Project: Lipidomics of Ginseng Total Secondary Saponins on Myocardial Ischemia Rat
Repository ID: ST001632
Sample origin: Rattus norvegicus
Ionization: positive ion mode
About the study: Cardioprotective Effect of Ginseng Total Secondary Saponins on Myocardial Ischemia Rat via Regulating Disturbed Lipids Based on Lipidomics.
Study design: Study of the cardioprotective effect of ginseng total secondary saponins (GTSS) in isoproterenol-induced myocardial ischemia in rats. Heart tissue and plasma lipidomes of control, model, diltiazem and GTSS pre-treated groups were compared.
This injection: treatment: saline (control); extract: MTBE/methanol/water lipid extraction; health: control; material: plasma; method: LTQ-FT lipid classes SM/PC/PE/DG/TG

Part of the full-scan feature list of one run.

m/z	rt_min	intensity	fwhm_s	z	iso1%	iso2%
916.739	14.05	9.0e4	13	1	60	22
812.655	14.05	4.4e4	6	1	54	-
672.626	14.05	3.6e4	6	1	40	-
706.612	14.07	8.3e3	6	-	-	-
992.771	14.10	2.7e5	6	1	68	25
890.724	14.10	1.9e4	12	-	-	-
997.726	14.11	1.5e4	6	-	-	-
731.491	14.13	6.2e3	11	-	-	-
888.766	14.18	3.1e4	8	1	44	-
963.684	14.19	2.7e4	8	1	77	-
471.377	14.19	8.6e3	5	-	-	-
942.754	14.22	4.8e5	7	1	68	23
947.710	14.22	3.6e4	7	1	63	-
664.660	14.24	4.1e4	7	1	60	-
994.787	14.25	8.2e4	6	1	68	33
964.901	14.28	5.3e4	8	1	80	-
968.770	14.30	5.3e5	8	1	68	26
989.699	14.30	3.9e4	7	-	-	-
973.726	14.30	3.1e4	8	-	-	-
969.728	14.30	1.6e4	8	-	-	-
696.538	14.30	1.3e4	15	-	-	-
866.724	14.35	5.3e4	8	1	68	-
974.729	14.35	2.3e4	6	-	-	-
968.725	14.35	2.2e4	9	-	-	-
840.708	14.35	1.5e4	8	-	-	-
892.739	14.36	2.4e5	10	1	69	21
923.711	14.36	3.9e4	8	1	64	-
918.714	14.36	2.6e4	12	-	-	-
533.527	14.36	2.3e4	5	-	-	-
897.695	14.36	1.9e4	6	-	-	-
940.687	14.36	1.5e4	9	-	-	-
681.518	14.36	1.4e4	10	-	-	-
994.786	14.42	1.3e5	7	1	71	-
892.702	14.42	1.1e4	9	-	-	-
918.755	14.44	6.0e5	12	1	66	20
970.764	14.44	2.2e4	7	-	-	-
944.727	14.45	2.8e4	11	-	-	-
944.770	14.48	8.4e5	12	-	-	-
946.777	14.48	1.7e5	12	-	-	-
996.786	14.48	3.5e4	9	-	-	-
965.701	14.48	3.2e4	12	-	-	-
843.726	14.50	2.6e4	12	-	-	-
945.730	14.50	2.2e4	11	-	-	-
472.385	14.50	1.5e4	10	-	-	-
945.774	14.53	5.8e5	12	-	-	-
688.602	14.53	9.3e4	6	1	50	-
880.739	14.53	4.4e4	8	-	-	-
966.703	14.53	3.6e4	7	-	-	-
842.724	14.54	5.0e4	12	-	-	-
947.781	14.54	4.1e4	12	-	-	-
949.726	14.56	5.3e4	12	1	53	24
680.515	14.57	7.4e4	22	-	-	-
566.428	14.57	2.1e4	12	-	-	-
868.739	14.59	2.1e5	16	1	56	-
996.802	14.59	8.2e4	5	1	58	-
890.782	14.59	1.7e4	7	-	-	-
714.618	14.60	3.0e5	5	1	43	-
906.755	14.62	7.5e4	5	1	63	-
920.745	14.62	1.3e4	5	-	-	-
946.788	14.65	1.2e5	5	1	71	-
886.750	14.65	4.0e4	6	-	-	-
809.623	14.65	2.2e4	7	-	-	-
970.786	14.67	3.3e5	7	1	57	-
894.754	14.71	2.2e6	7	1	56	18
946.767	14.71	7.6e4	6	1	51	-
899.710	14.71	7.6e4	8	1	66	-
915.684	14.71	5.9e4	7	1	65	-
447.377	14.71	4.7e4	7	2	61	-
894.716	14.74	8.6e4	7	1	57	-
894.854	14.74	1.3e4	8	-	-	-
575.504	14.80	3.7e4	9	-	-	-
971.781	14.82	4.1e5	6	1	64	22
941.699	14.82	7.7e4	6	1	69	-
920.769	14.83	4.6e6	8	1	64	21
925.726	14.83	1.2e5	9	1	68	-
460.385	14.83	1.1e5	6	2	58	-
921.691	14.83	3.3e4	10	-	-	-
792.596	14.85	1.0e5	51	-	-	-
946.786	14.86	8.0e5	8	1	58	25
844.739	14.86	3.1e5	9	-	-	-
997.798	14.88	4.7e4	6	-	-	-
870.755	14.91	1.9e6	6	1	63	21
896.770	14.91	9.7e5	6	1	64	23
845.743	14.91	2.0e5	8	1	35	-
908.770	14.91	6.5e4	12	1	76	-
793.600	14.91	5.3e4	30	-	-	-
818.724	14.91	4.7e4	7	-	-	-
882.755	14.92	6.6e4	5	-	-	-
690.618	15.00	1.5e6	8	1	49	10
679.511	15.00	1.9e5	8	-	-	-
701.493	15.00	1.9e5	8	1	40	-
814.578	15.00	1.4e5	12	1	50	-
948.802	15.07	1.8e5	9	-	-	-
858.755	15.09	1.4e5	5	1	74	-
950.808	15.09	4.5e4	4	-	-	-
896.731	15.10	1.0e5	9	1	60	-
896.838	15.10	3.2e4	5	1	47	-
896.769	15.13	3.5e6	9	1	61	18
901.726	15.13	9.2e4	10	1	61	-
917.700	15.13	5.5e4	8	1	71	-
